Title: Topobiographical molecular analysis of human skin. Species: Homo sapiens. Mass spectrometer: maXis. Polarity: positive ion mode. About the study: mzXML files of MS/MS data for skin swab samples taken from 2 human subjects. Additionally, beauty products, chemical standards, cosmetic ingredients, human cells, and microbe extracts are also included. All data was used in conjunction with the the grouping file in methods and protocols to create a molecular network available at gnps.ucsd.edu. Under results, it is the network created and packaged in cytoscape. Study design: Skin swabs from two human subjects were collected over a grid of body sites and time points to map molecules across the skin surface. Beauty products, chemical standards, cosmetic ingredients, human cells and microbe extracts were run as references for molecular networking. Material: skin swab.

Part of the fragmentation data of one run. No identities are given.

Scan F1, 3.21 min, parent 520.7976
111.0434	26
133.0842	50
177.1136	15
195.1172	15
219.1173	15
239.1452	27
283.1723	20
305.1551	18
329.6985	13
331.1729	16
338.1906	22
382.2197	14
393.2039	18
448.2614	16
481.2642	15
501.2867	17
501.7873	33
509.7993	31
510.3039	21
510.8024	20
512.2819	100
512.7864	42
513.2867	19
514.2988	15
514.7951	16
518.3162	27
518.7612	15
518.8158	16

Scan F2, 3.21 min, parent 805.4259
123.0815	10
133.0984	11
151.0804	10
153.0909	8
183.1039	10
257.1301	9
264.0689	8
267.0918	9
271.0411	8
282.2240	9
293.0575	9
314.1937	12
328.1168	9
334.2022	9
339.0940	8
362.1727	9
458.1696	9
532.9719	9
564.2104	10
564.2969	15
564.8340	8
566.7303	9
657.3525	9
777.2969	15
792.9900	11
803.2800	9
803.4133	13
805.4219	100

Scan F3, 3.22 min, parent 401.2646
102.0681	3
133.0846	15
166.0890	8
177.1116	9
188.1033	7
210.1114	9
221.1356	9
232.1271	10
243.1496	7
254.1380	8
263.1442	4
276.1547	4
277.0878	3
351.1955	5
362.2232	4
384.2344	62
384.7354	26
385.2389	6
391.2381	4
392.7475	83
393.2103	14
393.2460	34
393.7513	18
394.2408	4
395.2246	100
395.7258	30
396.2250	4
401.2595	19

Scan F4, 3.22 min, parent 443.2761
99.0422	4
111.0419	3
133.0854	16
177.1107	5
252.1273	3
296.1508	6
305.1583	3
337.7038	3
347.1673	3
349.1819	4
391.1886	6
393.2080	4
423.2020	3
426.2458	40
426.7439	14
427.2473	5
434.7587	97
435.2594	43
435.7618	17
436.2669	4
437.2359	100
437.7382	38
438.2393	12
443.2710	29

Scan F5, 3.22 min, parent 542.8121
133.0852	13
181.0517	7
195.1225	6
199.0926	8
217.1025	6
243.1174	7
261.1309	10
305.1534	10
327.2012	7
349.1830	7
393.2083	15
395.2154	6
433.2027	6
437.2373	7
481.2567	8
523.3041	14
523.8033	15
524.3069	7
531.8164	41
532.3173	31
532.8201	8
534.2928	100
534.7977	45
535.2961	15
535.7891	7
540.3317	29
540.8348	15
541.2766	7

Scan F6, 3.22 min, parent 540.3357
113.0577	6
133.0851	14
177.1086	8
199.0949	6
221.1354	6
233.0708	7
261.1329	9
305.1563	8
349.1807	19
375.2024	8
393.2058	6
437.2341	12
481.2728	9
520.2663	10
523.3029	44
523.8055	18
524.3016	10
531.8178	99
532.3173	48
532.8199	22
533.3209	6
533.8169	10
534.2933	100
534.7952	70
535.3000	23
535.8190	8
538.2998	7
540.3318	68

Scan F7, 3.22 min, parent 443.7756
99.0426	5
111.0429	3
133.0851	11
177.1111	5
221.1369	3
274.1379	6
285.1637	4
296.1523	4
305.1570	4
307.1729	3
318.1652	4
349.1801	5
391.1901	8
393.2089	6
419.2216	3
426.2448	39
426.7462	14
427.2476	6
434.7578	100
435.2587	45
435.7607	13
436.2639	5
436.7654	3
437.2358	99
437.7379	39
438.2370	11
443.7718	19

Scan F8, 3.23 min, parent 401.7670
111.0437	7
133.0842	18
155.0702	12
166.0910	7
177.1093	9
181.0838	7
210.1160	16
221.1364	13
232.1263	10
233.0677	9
243.1596	10
252.1682	6
307.1711	10
349.1885	11
351.1156	8
367.2415	8
382.2182	10
382.7171	8
384.2352	41
384.7325	25
389.1071	7
392.7473	67
393.2085	15
393.2486	45
393.7119	10
394.2577	10
395.2262	100
395.7227	39

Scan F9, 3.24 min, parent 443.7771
99.0446	8
133.0850	9
177.1132	5
241.1360	4
274.1377	5
287.1453	3
296.1548	5
315.6826	3
318.1619	5
337.6974	4
347.1641	4
349.1808	5
359.7170	3
391.1948	4
393.2083	5
415.2232	4
426.2455	30
426.7454	13
427.2503	5
434.7580	96
435.2585	41
435.7614	17
436.2667	5
437.2360	100
437.7368	42
438.2353	9
438.7491	3
443.7730	15

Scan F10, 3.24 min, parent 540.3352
111.0439	7
113.0585	9
133.0846	12
181.0480	11
199.0572	6
221.1321	7
243.1164	6
261.1319	11
305.1576	13
343.1008	7
349.1793	6
371.2116	11
393.2060	22
437.2334	7
438.2439	9
481.2702	9
482.2768	7
523.3022	13
523.8047	15
524.3073	6
525.3013	10
531.8132	76
532.3169	39
532.8197	11
534.2941	100
534.7952	36
535.2975	10
540.3275	48

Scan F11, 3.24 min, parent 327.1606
107.0850	10
109.1004	23
123.0795	12
123.1163	16
133.0620	15
135.1118	11
137.0589	12
159.1156	11
160.1200	9
163.0746	13
164.0764	12
167.1064	11
175.1431	12
196.1365	16
214.1427	12
215.1765	32
216.1860	11
233.1895	48
251.2001	100
252.2021	29
280.2291	26
285.2782	29
286.2825	12
295.1294	12
308.2219	17
309.2246	16
325.1930	24
327.1582	12

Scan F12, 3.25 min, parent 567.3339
95.0488	7
111.0440	12
133.0843	27
177.1129	10
181.0506	7
199.0962	7
239.1503	8
243.1157	19
261.1305	12
283.1660	8
315.1354	7
331.1755	9
349.1843	12
371.2244	9
382.2160	7
393.2129	14
437.2394	10
448.7499	7
481.2602	7
514.3001	7
556.3068	100
556.8075	69
557.3119	20
558.3122	8
564.2874	31
564.8192	98
565.3195	87
565.8210	59
